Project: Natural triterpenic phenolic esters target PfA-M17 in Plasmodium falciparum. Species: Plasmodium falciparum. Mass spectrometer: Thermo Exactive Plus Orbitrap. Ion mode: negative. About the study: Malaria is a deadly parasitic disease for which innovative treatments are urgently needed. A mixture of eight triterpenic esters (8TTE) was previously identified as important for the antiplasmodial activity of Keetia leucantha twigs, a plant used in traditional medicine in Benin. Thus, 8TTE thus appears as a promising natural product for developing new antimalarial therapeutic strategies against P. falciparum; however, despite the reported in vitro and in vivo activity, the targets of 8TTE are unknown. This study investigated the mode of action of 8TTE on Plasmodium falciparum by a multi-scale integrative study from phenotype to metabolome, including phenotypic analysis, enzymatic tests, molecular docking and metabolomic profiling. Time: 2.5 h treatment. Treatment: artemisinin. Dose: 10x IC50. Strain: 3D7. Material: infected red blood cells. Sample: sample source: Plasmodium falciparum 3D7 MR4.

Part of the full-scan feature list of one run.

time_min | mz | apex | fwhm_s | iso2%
21.59 | 379.296 | 6.4e5 | 6 | -
21.60 | 399.286 | 5.7e5 | 7 | -
21.61 | 299.269 | 1.3e6 | 12 | -
21.61 | 455.421 | 1.2e6 | 5 | -
21.61 | 459.307 | 5.0e5 | 6 | -
21.62 | 475.391 | 3.4e6 | 5 | 3
21.62 | 359.291 | 3.2e6 | 12 | -
21.62 | 519.398 | 9.2e5 | 6 | -
21.62 | 474.395 | 8.8e5 | 5 | -
21.62 | 518.402 | 5.1e5 | 5 | -
21.63 | 428.312 | 3.0e6 | 5 | 4
21.63 | 435.322 | 7.8e5 | 6 | -
21.63 | 459.335 | 6.4e5 | 5 | 30
21.63 | 354.264 | 6.3e5 | 9 | -
21.63 | 423.358 | 4.4e5 | 5 | -
21.64 | 395.363 | 6.5e5 | 8 | -
21.65 | 471.379 | 1.9e6 | 10 | 5
21.65 | 387.322 | 5.2e5 | 7 | -
21.66 | 272.222 | 1.1e6 | 5 | -
21.66 | 447.335 | 7.3e5 | 11 | 26
21.66 | 339.301 | 4.9e5 | 11 | -
21.69 | 345.281 | 1.2e6 | 11 | -
21.69 | 427.317 | 7.1e5 | 8 | -
21.69 | 469.400 | 6.8e5 | 5 | -
21.70 | 385.343 | 2.0e6 | 6 | -
21.70 | 492.405 | 1.4e6 | 7 | 5
21.72 | 415.353 | 1.5e6 | 6 | -
21.72 | 500.277 | 7.2e5 | 5 | -
21.72 | 421.306 | 6.4e5 | 7 | -
21.73 | 382.296 | 6.9e5 | 6 | -
21.74 | 411.322 | 3.7e6 | 6 | 3
21.74 | 385.307 | 9.9e5 | 6 | -
21.74 | 413.337 | 4.3e5 | 8 | -
21.75 | 521.395 | 1.1e6 | 6 | -
21.75 | 484.375 | 8.7e5 | 6 | -
21.75 | 373.306 | 4.2e5 | 7 | -
21.76 | 485.359 | 1.9e6 | 6 | 5
21.76 | 455.384 | 1.6e6 | 31 | 4
21.79 | 455.348 | 7.2e5 | 8 | -
21.80 | 406.343 | 8.8e5 | 9 | -
